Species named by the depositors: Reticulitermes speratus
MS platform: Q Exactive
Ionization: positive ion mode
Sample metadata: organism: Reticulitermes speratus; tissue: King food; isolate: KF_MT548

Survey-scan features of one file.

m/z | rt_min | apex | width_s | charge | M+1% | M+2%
826.5002 | 33.14 | 3.0e4 | 26 | - | - | -
880.5912 | 33.14 | 2.6e4 | 11 | - | - | -
864.5142 | 33.14 | 2.3e4 | 12 | - | - | -
304.1996 | 33.18 | 5.0e4 | 20 | - | - | -
445.3232 | 33.18 | 3.5e4 | 11 | - | - | -
401.2619 | 33.18 | 2.5e4 | 95 | - | - | -
223.9885 | 33.18 | 2.1e4 | 54 | - | - | -
789.5478 | 33.21 | 5.2e4 | 36 | - | - | -
243.0427 | 33.21 | 2.7e4 | 26 | - | - | -
864.2674 | 33.21 | 2.6e4 | 11 | - | - | -
281.2473 | 33.21 | 2.2e4 | 166 | - | - | -
729.5913 | 33.24 | 4.4e4 | 7 | - | - | -
638.6086 | 33.24 | 3.6e4 | 13 | - | - | -
453.8084 | 33.27 | 5.5e4 | 13 | - | - | -
378.9778 | 33.27 | 4.1e4 | 11 | - | - | -
304.3019 | 33.30 | 8.3e4 | 20 | - | - | -
668.6193 | 33.30 | 7.9e4 | 11 | 1 | 53 | -
846.5410 | 33.30 | 7.2e4 | 13 | 1 | 63 | -
717.5913 | 33.30 | 7.0e4 | 17 | - | - | -
830.5678 | 33.30 | 5.1e4 | 13 | 1 | 67 | -
378.9004 | 33.30 | 2.1e4 | 65 | - | - | -
304.3134 | 33.33 | 4.6e4 | 17 | - | - | -
488.7916 | 33.33 | 2.5e4 | 46 | - | - | -
304.3217 | 33.33 | 2.3e4 | 24 | - | - | -
287.2083 | 33.36 | 3.5e4 | 17 | - | - | -
872.4818 | 33.39 | 7.0e4 | 13 | 1 | 60 | -
856.5077 | 33.39 | 4.0e4 | 14 | - | - | -
389.1118 | 33.42 | 2.2e4 | 146 | - | - | -
772.5859 | 33.46 | 1.0e5 | 7 | 1 | 22 | -
874.5546 | 33.46 | 4.9e4 | 7 | - | - | -
547.3994 | 33.46 | 4.8e4 | 12 | - | - | -
890.5301 | 33.46 | 4.5e4 | 10 | 1 | 53 | -
697.2274 | 33.46 | 3.1e4 | 42 | - | - | -
906.5031 | 33.46 | 2.9e4 | 7 | - | - | -
341.1720 | 33.46 | 2.4e4 | 93 | - | - | -
790.5508 | 33.46 | 2.2e4 | 19 | - | - | -
324.8640 | 33.46 | 2.2e4 | 28 | - | - | -
740.5232 | 33.54 | 6.7e4 | 10 | 1 | 60 | -
659.5489 | 33.54 | 3.9e4 | 14 | - | - | -
788.5442 | 33.56 | 1.1e5 | 37 | - | - | -
596.1692 | 33.56 | 3.8e4 | 8 | - | - | -
647.5495 | 33.56 | 3.5e4 | 6 | - | - | -
288.9190 | 33.56 | 3.1e4 | 10 | - | - | -
694.6350 | 33.56 | 3.0e4 | 8 | - | - | -
597.1702 | 33.56 | 2.6e4 | 6 | - | - | -
751.5731 | 33.56 | 2.5e4 | 8 | - | - | -
479.8528 | 33.56 | 2.5e4 | 34 | - | - | -
304.1937 | 33.59 | 8.1e4 | 22 | - | - | -
746.5695 | 33.62 | 6.9e4 | 14 | 1 | 36 | -
304.2922 | 33.68 | 3.2e4 | 14 | - | - | -
754.4789 | 33.71 | 5.7e4 | 12 | 1 | 37 | -
738.5052 | 33.71 | 5.6e4 | 12 | 1 | 46 | -
304.1847 | 33.71 | 5.3e4 | 22 | - | - | -
287.2083 | 33.74 | 3.7e4 | 20 | - | - | -
305.2359 | 33.74 | 3.6e4 | 56 | - | - | -
287.2769 | 33.74 | 2.5e4 | 15 | - | - | -
335.2214 | 33.74 | 2.2e4 | 65 | - | - | -
304.3082 | 33.77 | 1.0e5 | 17 | - | - | -
284.2951 | 33.77 | 2.4e4 | 107 | - | - | -
287.2430 | 33.77 | 2.2e4 | 55 | - | - | -
533.3407 | 33.79 | 2.2e4 | 13 | - | - | -
826.4754 | 33.82 | 6.1e4 | 9 | - | - | -
810.4993 | 33.85 | 3.5e4 | 6 | - | - | -
842.4505 | 33.85 | 2.9e4 | 10 | - | - | -
374.3266 | 33.87 | 2.3e4 | 55 | - | - | -
360.9909 | 33.90 | 5.5e4 | 18 | - | - | -
373.9630 | 33.90 | 2.3e4 | 25 | - | - | -
773.5886 | 33.99 | 2.9e4 | 13 | - | - | -
786.5025 | 34.03 | 9.4e4 | 11 | 1 | 51 | -
818.4507 | 34.03 | 7.4e4 | 11 | 1 | 63 | -
870.4639 | 34.03 | 3.8e4 | 11 | - | - | -
645.3466 | 34.03 | 2.2e4 | 11 | - | - | -
304.1943 | 34.09 | 7.2e4 | 15 | - | - | -
907.2605 | 34.09 | 3.5e4 | 154 | - | - | -
362.9910 | 34.09 | 3.4e4 | 26 | - | - | -
731.6063 | 34.12 | 1.1e5 | 11 | - | - | -
836.2384 | 34.12 | 2.4e4 | 94 | - | - | -
222.1126 | 34.12 | 2.4e4 | 43 | - | - | -
518.4937 | 34.12 | 2.3e4 | 12 | - | - | -
265.2161 | 34.12 | 2.1e4 | 94 | - | - | -
788.5444 | 34.14 | 2.2e4 | 20 | - | - | -
1194.8200 | 34.21 | 6.7e4 | 9 | 1 | 100 | 35
550.6289 | 34.21 | 4.2e4 | 9 | - | - | -
304.2769 | 34.26 | 5.3e4 | 88 | - | - | -
304.2870 | 34.26 | 2.7e4 | 48 | - | - | -
412.8464 | 34.30 | 3.2e4 | 28 | - | - | -
344.8585 | 34.30 | 2.9e4 | 98 | - | - | -
287.2748 | 34.32 | 2.4e4 | 23 | - | - | -
290.2309 | 34.32 | 2.3e4 | 44 | - | - | -
810.6007 | 34.35 | 4.0e4 | 11 | - | - | -
530.4032 | 34.35 | 3.4e4 | 11 | - | - | -
555.8541 | 34.38 | 8.3e4 | 11 | - | - | -
304.1875 | 34.38 | 6.1e4 | 17 | - | - | -
604.4710 | 34.38 | 3.4e4 | 11 | - | - | -
378.9778 | 34.38 | 3.0e4 | 15 | - | - | -
427.8387 | 34.38 | 2.6e4 | 59 | - | - | -
266.2325 | 34.38 | 2.1e4 | 121 | - | - | -
304.1929 | 34.41 | 1.1e5 | 17 | 1 | 19 | -
304.2986 | 34.41 | 6.5e4 | 12 | - | - | -
595.1597 | 34.41 | 3.0e4 | 7 | - | - | -
